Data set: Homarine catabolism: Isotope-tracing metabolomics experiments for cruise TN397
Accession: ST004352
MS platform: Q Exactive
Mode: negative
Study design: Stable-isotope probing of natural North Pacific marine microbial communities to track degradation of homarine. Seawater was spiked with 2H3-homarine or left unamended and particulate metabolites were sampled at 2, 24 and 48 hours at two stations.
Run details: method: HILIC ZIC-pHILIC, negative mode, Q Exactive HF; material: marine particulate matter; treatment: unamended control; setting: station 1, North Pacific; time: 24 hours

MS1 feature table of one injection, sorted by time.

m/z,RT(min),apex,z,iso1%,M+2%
132.9834,13.46,5.3e5,-,-,-
115.0026,13.46,6.6e4,-,-,-
103.0026,13.50,3.3e5,-,-,-
134.9810,13.50,1.7e5,-,-,-
75.9934,13.51,3.3e5,-,-,-
151.0617,13.51,4.7e4,-,-,-
134.0167,13.51,4.2e4,-,-,-
183.0671,13.53,5.4e4,-,-,-
61.0038,13.56,8.4e4,-,-,-
61.0270,13.57,6.8e4,-,-,-
61.0024,13.63,1.7e5,-,-,-
61.0359,13.63,9.5e4,-,-,-
61.0367,13.63,7.1e4,-,-,-
156.9424,13.67,4.2e4,-,-,-
82.0399,13.68,4.6e5,-,-,-
94.9632,13.71,4.7e4,-,-,-
61.0103,13.71,4.3e4,-,-,-
214.0784,13.74,4.6e4,-,-,-
61.0043,13.77,9.2e4,-,-,-
172.9763,13.77,9.0e4,-,-,-
61.0430,13.77,4.6e4,-,-,-
131.0355,13.82,2.6e5,-,-,-
183.0672,13.82,4.9e4,-,-,-
214.0812,13.84,7.0e4,-,-,-
93.0003,13.84,5.0e4,-,-,-
237.1243,13.88,5.7e4,-,-,-
75.9934,13.91,3.3e5,-,-,-
61.0104,13.91,4.5e4,-,-,-
114.0186,13.93,1.3e5,-,-,-
148.0621,13.96,4.5e4,-,-,-
80.0106,13.96,4.4e4,-,-,-
82.0399,13.99,5.0e5,-,-,-
61.0430,13.99,4.9e4,-,-,-
132.9834,14.02,5.4e5,-,-,-
214.0798,14.02,6.4e4,-,-,-
122.0714,14.02,5.7e4,-,-,-
76.9902,14.04,3.9e5,-,-,-
166.0537,14.04,1.9e5,-,-,-
169.0513,14.04,5.3e4,-,-,-
171.1385,14.04,4.5e4,-,-,-
61.0018,14.05,3.1e5,-,-,-
134.9810,14.05,1.9e5,-,-,-
198.9558,14.05,4.6e4,-,-,-
206.9522,14.07,1.1e5,-,-,-
68.0242,14.07,5.1e4,-,-,-
76.9868,14.08,2.8e5,-,-,-
92.0495,14.08,1.3e5,-,-,-
184.0624,14.08,9.3e4,-,-,-
84.0273,14.08,7.7e4,-,-,-
243.1001,14.08,4.3e4,-,-,-
82.0399,14.10,4.7e5,-,-,-
93.0083,14.10,2.1e5,-,-,-
191.9752,14.10,8.7e4,-,-,-
203.0935,14.10,6.3e4,-,-,-
229.0847,14.10,4.3e4,-,-,-
61.0034,14.11,1.0e5,-,-,-
256.9467,14.11,5.5e4,-,-,-
61.0090,14.11,4.6e4,-,-,-
148.9611,14.13,2.3e5,-,-,-
133.9842,14.14,1.7e5,-,-,-
213.0889,14.14,6.5e4,-,-,-
82.9598,14.17,4.9e4,-,-,-
95.0240,14.19,3.2e5,-,-,-
155.0355,14.19,4.6e4,-,-,-
211.9123,14.19,4.5e4,-,-,-
82.0399,14.20,5.6e5,-,-,-
121.0509,14.20,4.3e5,-,-,-
163.0618,14.20,4.0e5,1,7,-
86.0236,14.20,3.5e5,-,-,-
110.0349,14.20,3.5e5,-,-,-
162.0666,14.20,2.2e5,-,-,-
137.0347,14.20,1.5e5,-,-,-
84.0192,14.20,1.2e5,-,-,-
135.0555,14.20,1.2e5,-,-,-
166.0616,14.20,1.1e5,-,-,-
137.0460,14.20,7.3e4,-,-,-
129.0296,14.20,6.9e4,-,-,-
191.0934,14.20,6.7e4,-,-,-
93.0276,14.20,6.1e4,-,-,-
93.0447,14.20,5.7e4,-,-,-
61.9695,14.20,5.3e4,-,-,-
117.0199,14.20,4.8e4,-,-,-
154.0614,14.20,4.7e4,-,-,-
150.9586,14.20,4.7e4,-,-,-
176.0573,14.20,4.7e4,-,-,-
131.0435,14.20,4.7e4,-,-,-
125.0711,14.20,4.6e4,-,-,-
99.0077,14.20,4.3e4,-,-,-
168.9806,14.20,4.2e4,-,-,-
179.0569,14.22,6.2e4,-,-,-
61.0430,14.24,4.8e4,-,-,-
214.0808,14.25,6.8e4,-,-,-
200.9860,14.25,6.3e4,-,-,-
188.0937,14.25,4.8e4,-,-,-
211.0736,14.25,4.4e4,-,-,-
161.0462,14.28,1.4e5,-,-,-
61.0037,14.28,1.4e5,-,-,-
160.0622,14.28,8.6e4,-,-,-
95.0603,14.28,7.5e4,-,-,-
158.0352,14.28,6.5e4,-,-,-
178.0616,14.28,5.9e4,-,-,-
193.0728,14.28,5.4e4,-,-,-
167.0569,14.28,4.8e4,-,-,-
122.0350,14.30,4.9e5,-,-,-
133.0510,14.30,3.5e5,-,-,-
190.9744,14.30,1.9e5,-,-,-
111.0190,14.30,1.6e5,-,-,-
114.0186,14.30,1.5e5,-,-,-
192.9720,14.30,9.1e4,-,-,-
104.0243,14.30,8.7e4,-,-,-
107.0369,14.30,7.6e4,-,-,-
188.0574,14.30,5.6e4,-,-,-
177.0411,14.30,4.8e4,-,-,-
117.0448,14.31,5.0e4,-,-,-
259.0227,14.33,5.0e4,-,-,-
120.0193,14.34,9.2e4,-,-,-
146.0351,14.36,1.2e5,-,-,-
223.0460,14.36,5.6e4,-,-,-
137.0540,14.36,4.2e4,-,-,-
189.0778,14.37,1.9e5,-,-,-
198.0782,14.37,1.2e5,-,-,-
112.0394,14.37,7.2e4,-,-,-
84.0444,14.37,6.3e4,-,-,-
96.0193,14.37,6.3e4,-,-,-
176.0823,14.37,5.7e4,-,-,-
225.0892,14.37,5.6e4,-,-,-
119.0353,14.37,5.5e4,-,-,-
151.0505,14.37,5.3e4,-,-,-
213.0893,14.39,7.4e4,-,-,-
147.0304,14.39,6.5e4,-,-,-
132.0194,14.39,6.0e4,-,-,-
85.0396,14.39,4.5e4,-,-,-
132.9834,14.40,5.5e5,-,-,-
102.9876,14.40,4.5e4,-,-,-
154.0613,14.42,4.8e4,-,-,-
121.0591,14.42,4.3e4,-,-,-
190.0730,14.44,1.0e5,-,-,-
228.0889,14.44,7.2e4,-,-,-
183.0671,14.44,6.9e4,-,-,-
94.0399,14.44,5.6e4,-,-,-
172.0509,14.44,4.4e4,-,-,-
130.0401,14.45,3.9e5,-,-,-
117.0193,14.45,8.0e4,-,-,-
191.0570,14.45,5.5e4,-,-,-
71.0127,14.51,7.0e4,-,-,-
176.9322,14.51,5.7e4,-,-,-
66.0085,14.53,3.4e5,-,-,-
69.0082,14.53,2.1e5,-,-,-
96.0556,14.53,2.0e5,-,-,-
108.0556,14.53,1.5e5,-,-,-
165.0775,14.53,9.5e4,-,-,-
123.0554,14.54,5.5e5,-,-,-
95.0240,14.54,4.7e5,-,-,-
111.0553,14.54,4.6e5,-,-,-
107.0240,14.54,4.2e5,-,-,-
157.0513,14.54,4.1e5,-,-,-
150.0665,14.54,3.8e5,-,-,-
75.0076,14.54,3.7e5,-,-,-
110.0349,14.54,3.7e5,-,-,-
138.0664,14.54,3.7e5,-,-,-
159.0669,14.54,3.4e5,-,-,-
97.0396,14.54,3.3e5,-,-,-
98.0236,14.54,3.3e5,-,-,-
147.0668,14.54,2.4e5,-,-,-
76.0028,14.54,2.1e5,-,-,-
116.0244,14.54,1.8e5,-,-,-
138.9368,14.56,3.5e5,-,-,-
137.9400,14.56,3.4e5,-,-,-
217.8975,14.57,2.7e5,-,-,-
232.8743,14.59,3.3e5,-,-,-
108.0192,14.59,3.0e5,-,-,-
505.8567,14.62,5.4e5,-,-,-
100.9591,14.62,4.9e5,-,-,-
158.0075,14.62,4.1e5,-,-,-
407.8894,14.63,5.6e5,-,-,-
123.7531,14.63,3.7e5,-,-,-
115.0754,14.63,3.4e5,-,-,-
194.7834,14.66,4.8e5,-,-,-
195.9311,14.70,4.6e5,-,-,-
96.9339,14.71,3.9e5,-,-,-
124.9540,14.71,3.8e5,-,-,-
87.0441,14.73,3.8e5,-,-,-
61.1154,14.76,4.7e5,-,-,-
61.0043,14.76,2.5e5,-,-,-
137.9399,14.77,5.2e5,-,-,-
96.8702,14.80,3.3e5,-,-,-
149.0460,14.80,2.7e5,-,-,-
123.7517,14.80,2.3e5,-,-,-
75.0076,14.82,4.9e5,-,-,-
217.8972,14.82,3.1e5,-,-,-
97.0473,14.83,3.0e5,-,-,-
171.0669,14.85,5.8e5,-,-,-
147.0668,14.85,5.3e5,-,-,-
177.0777,14.85,3.5e5,-,-,-
61.0359,14.85,3.1e5,-,-,-
73.0284,14.87,3.0e5,-,-,-
88.0029,14.87,2.7e5,-,-,-
138.9368,14.88,4.0e5,-,-,-
89.0233,14.88,1.8e5,-,-,-
144.0559,14.90,2.8e5,-,-,-
